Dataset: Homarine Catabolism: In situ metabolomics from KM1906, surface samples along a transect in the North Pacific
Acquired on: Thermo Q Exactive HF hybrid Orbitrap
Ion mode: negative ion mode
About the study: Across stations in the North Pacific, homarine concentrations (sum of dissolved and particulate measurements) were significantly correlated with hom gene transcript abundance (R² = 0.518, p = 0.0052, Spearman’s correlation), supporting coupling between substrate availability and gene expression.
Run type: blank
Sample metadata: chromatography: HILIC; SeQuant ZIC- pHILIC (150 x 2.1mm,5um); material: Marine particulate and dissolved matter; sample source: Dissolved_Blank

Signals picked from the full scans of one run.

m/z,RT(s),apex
111.055,72,9.2e4
61.036,72,7.7e4
206.046,72,7.4e4
112.998,72,5.3e4
100.984,73,2.8e5
232.924,73,2.3e5
212.131,73,1.5e5
227.155,73,1.1e5
124.051,73,4.2e4
169.086,74,7.8e4
249.970,74,6.8e4
124.027,74,5.4e4
156.943,74,4.8e4
61.027,76,6.7e4
61.115,77,1.9e5
122.071,77,9.7e4
65.997,77,9.4e4
143.070,77,6.6e4
215.082,77,5.6e4
80.011,78,1.3e5
132.056,79,2.3e5
103.998,79,1.0e5
88.003,80,5.7e4
157.086,81,7.1e4
65.013,82,1.4e5
292.892,82,9.2e4
78.966,82,8.6e4
95.024,82,7.5e4
336.899,82,8.4e4
157.011,83,7.3e4
283.629,83,7.1e4
146.965,83,5.2e4
99.044,84,7.0e4
208.934,84,6.2e4
297.153,85,9.8e4
155.946,85,7.7e4
134.972,85,6.2e4
87.008,85,6.2e4
117.928,85,4.7e4
165.040,86,1.4e5
311.169,86,9.7e4
166.957,86,5.3e4
169.123,87,5.7e4
65.013,88,6.4e4
251.096,89,1.9e5
239.067,89,1.4e5
77.968,89,8.8e4
258.921,89,8.7e4
136.051,90,8.0e4
65.997,90,6.7e4
294.066,91,1.5e5
168.989,91,1.5e5
163.062,91,6.2e4
221.154,92,1.1e5
255.026,95,1.7e5
91.980,96,1.9e5
194.939,98,2.9e5
146.097,98,2.7e5
360.155,99,2.5e5
283.638,99,2.2e5
256.236,99,2.2e5
253.144,100,3.1e5
88.039,103,1.2e5
183.139,104,1.9e5
199.097,104,1.3e5
229.073,106,2.4e5
169.123,107,2.4e5
177.091,107,2.2e5
89.042,107,9.4e4
78.966,107,9.2e4
162.959,107,8.1e4
213.022,108,2.1e5
95.024,108,6.9e4
212.240,109,2.7e5
145.123,109,1.8e5
281.249,109,1.2e5
241.017,110,2.5e5
215.165,110,1.1e5
215.002,110,1.6e5
196.170,110,1.2e5
112.998,111,1.2e5
93.018,111,1.1e5
71.013,111,9.8e4
238.051,111,9.6e4
125.060,111,8.4e4
215.082,111,8.0e4
185.118,112,1.9e5
121.051,112,1.5e5
473.283,112,1.5e5
163.076,112,1.1e5
300.171,112,1.1e5
113.060,112,9.8e4
124.013,112,7.0e4
123.966,112,6.4e4
107.049,113,2.6e5
96.959,113,1.8e5
123.055,113,1.8e5
313.931,113,1.2e5
206.163,113,1.1e5
107.024,113,1.0e5
249.977,114,2.1e5
133.051,114,1.4e5
292.892,114,9.7e4
114.019,114,9.0e4
173.957,115,2.1e5
167.107,115,1.9e5
129.055,115,1.7e5
109.941,115,8.4e4
201.113,116,1.5e5
99.044,116,1.0e5
61.036,116,9.3e4
185.027,117,1.9e5
232.968,117,1.3e5
221.154,117,1.1e5
145.086,118,2.6e5
146.024,118,1.7e5
336.327,118,1.4e5
232.924,119,2.7e5
155.107,119,1.6e5
159.102,119,1.6e5
134.972,119,7.4e4
123.945,119,6.6e4
112.984,120,1.6e5
258.921,120,9.1e4
111.019,120,9.0e4
248.072,120,2.9e5
184.991,120,1.2e5
168.049,120,5.2e4
121.028,121,3.1e5
144.045,121,2.2e5
336.899,121,9.9e4
167.057,121,9.2e4
215.082,121,7.9e4
185.082,121,6.4e4
112.039,122,1.3e5
243.033,123,1.4e5
242.049,123,1.0e5
94.029,123,8.5e4
120.056,124,2.6e5
450.950,124,2.5e5
215.002,124,2.4e5
105.045,124,2.2e5
141.091,124,1.9e5
148.051,124,1.4e5
134.035,124,1.2e5
111.044,124,1.2e5
239.000,124,1.1e5
157.011,124,1.1e5
150.049,124,9.9e4
158.016,124,7.3e4
220.989,125,1.2e5
215.082,125,8.0e4
200.006,126,1.4e5
163.076,126,8.7e4
81.045,126,6.4e4
228.160,127,2.1e5
166.014,127,2.0e5
421.003,127,1.7e5
260.982,127,1.2e5
187.133,127,9.1e4
71.013,127,8.1e4
97.040,127,7.0e4
168.029,128,2.5e5
212.132,128,2.0e5
293.176,128,1.2e5
199.097,129,3.0e5
154.086,129,2.0e5
193.050,129,1.5e5
87.008,129,7.3e4
149.060,130,2.1e5
212.017,131,1.8e5
181.017,131,1.7e5
204.030,132,1.6e5
174.108,132,1.3e5
249.067,132,1.2e5
157.011,132,8.6e4
141.055,132,6.2e4
164.035,133,3.1e5
169.066,133,1.8e5
358.957,133,1.6e5
204.066,133,1.3e5
258.921,133,7.0e4
226.010,133,3.0e5
92.020,133,2.8e5
61.998,133,2.5e5
93.000,133,2.4e5
237.067,133,1.8e5
200.035,133,1.3e5
113.060,133,1.0e5
149.023,134,2.8e5
224.035,134,2.7e5
173.118,134,2.6e5
127.075,134,2.3e5
148.040,134,1.9e5
187.097,134,1.8e5
214.145,134,1.8e5
240.030,134,1.5e5
196.040,134,1.4e5
168.093,134,1.2e5
189.030,134,9.9e4
61.969,134,8.3e4
221.072,134,8.2e4
166.050,134,8.2e4
125.060,134,8.2e4
215.092,134,7.2e4
159.102,135,2.5e5
166.080,135,2.3e5
120.044,135,2.2e5
199.051,135,2.2e5
189.019,135,2.2e5
155.071,135,2.1e5
198.055,135,2.0e5
171.066,135,1.9e5
98.024,135,1.9e5
223.051,135,1.7e5
145.040,135,1.6e5
264.067,135,1.3e5
217.108,135,1.2e5
128.050,135,1.2e5
201.113,135,1.1e5
135.970,135,1.1e5
213.030,135,1.1e5
201.076,135,9.8e4
127.039,135,9.6e4
117.045,135,8.0e4
159.066,135,6.3e4
122.071,136,2.1e5
115.039,136,1.5e5
113.023,136,9.6e4
283.630,136,7.5e4
197.154,136,6.5e4
144.975,136,6.0e4
206.046,137,7.7e4
117.928,137,6.9e4
195.056,138,1.7e5
227.134,138,1.0e5
156.943,138,1.0e5
188.939,138,8.6e4
238.051,138,8.0e4
221.154,138,7.1e4
176.929,138,5.9e4
165.040,139,6.6e4
162.959,142,1.2e5
155.946,142,1.0e5
208.934,142,9.2e4
215.082,142,5.7e4
234.932,143,1.4e5
122.967,143,1.0e5
228.932,143,8.9e4
99.044,143,7.7e4
146.965,143,5.6e4
100.984,144,2.1e5
169.098,144,8.0e4
156.954,145,7.4e4
124.042,145,4.6e4
173.957,146,2.7e5
95.975,146,8.9e4
311.902,146,6.2e4
310.902,149,2.5e5
120.056,149,2.3e5
92.024,150,3.0e5
68.013,150,2.9e5
136.051,150,2.9e5
82.029,150,2.6e5
65.013,150,2.4e5
123.055,150,2.4e5
150.066,150,2.1e5
163.062,150,2.0e5
148.051,150,2.0e5
65.997,150,1.9e5
81.045,150,1.8e5
121.051,150,1.8e5
107.024,150,1.1e5
118.040,150,1.1e5
95.024,150,1.0e5
112.998,150,5.4e4
215.082,150,5.3e4
165.040,150,4.3e4
337.906,151,3.1e5
116.933,151,1.7e5
156.996,152,2.9e5
339.904,152,1.6e5
123.901,152,1.3e5
61.027,153,7.0e4
113.060,156,8.0e4
61.017,157,2.9e5
211.912,157,2.9e5
188.035,157,2.4e5
212.240,157,1.2e5
134.972,157,9.8e4
249.970,158,7.3e4
101.023,158,6.7e4
227.128,158,1.4e5
136.040,158,8.7e4
127.039,158,6.0e4
167.057,160,9.6e4
71.013,160,9.2e4
215.082,160,5.9e4
112.998,160,5.5e4
93.996,161,7.6e4
183.102,161,6.9e4
233.924,161,6.6e4
61.001,162,3.1e5
212.019,162,1.3e5
95.024,162,9.9e4
157.011,162,8.8e4
145.051,163,2.2e5
105.045,163,1.4e5
148.051,163,1.1e5
107.024,163,7.8e4
116.079,164,5.2e4
63.961,165,6.5e4
113.023,165,4.5e4
159.066,166,7.1e4
169.123,166,6.5e4
123.955,166,4.9e4
206.163,167,7.8e4
146.097,168,8.5e4
61.036,168,7.4e4
120.056,169,2.4e5
114.935,169,2.2e5
171.067,169,1.4e5
133.051,169,1.3e5
157.051,169,1.0e5
136.051,170,8.0e4
137.035,170,5.6e4
122.966,170,7.2e4
93.017,171,4.8e4
135.970,172,9.9e4
128.053,172,9.2e4
212.133,173,1.5e5
191.035,173,7.2e4
127.039,173,6.3e4
61.017,174,1.5e5
68.013,174,1.1e5
92.024,174,1.0e5
65.997,174,7.9e4
215.082,174,5.3e4
227.202,175,6.5e4
166.956,177,4.9e4
61.115,180,2.2e5
118.040,180,6.1e4
212.236,181,2.4e5
221.154,181,9.8e4
130.063,183,3.0e5
283.630,183,6.8e4
298.914,183,4.8e4
100.984,184,1.9e5
206.046,184,7.1e4
105.935,184,4.6e4
212.131,185,1.5e5
99.044,185,9.6e4
170.996,185,6.9e4
165.040,185,6.3e4
169.123,185,5.5e4
212.134,186,1.3e5
119.975,186,9.9e4
208.934,186,8.8e4
146.024,186,6.4e4
414.876,187,7.0e4
93.017,187,6.8e4
136.051,188,3.0e5
86.024,188,2.5e5
150.066,188,2.4e5
134.035,188,2.3e5
148.051,188,2.3e5
97.040,188,2.0e5
118.040,188,1.5e5
188.093,188,9.3e4
249.970,188,8.8e4
211.051,188,6.2e4
71.013,189,6.4e4
212.235,190,2.0e5
61.036,190,7.2e4
61.017,191,2.9e5
211.912,191,2.8e5
212.240,191,1.0e5
61.027,191,6.9e4
122.071,192,7.8e4
174.961,193,6.0e4
61.115,194,1.7e5
133.991,196,8.5e4
71.013,197,5.7e4
114.935,198,1.4e5
117.055,198,1.1e5
122.966,198,5.4e4
91.029,199,2.7e5
212.130,199,1.5e5
136.051,199,1.2e5
171.067,199,1.1e5
107.024,199,1.0e5
228.033,199,1.0e5
168.049,199,8.6e4
124.051,199,7.7e4
147.066,199,7.4e4
88.039,200,9.5e4
215.082,201,7.1e4
146.024,201,5.9e4
88.003,201,5.6e4
101.023,202,6.9e4
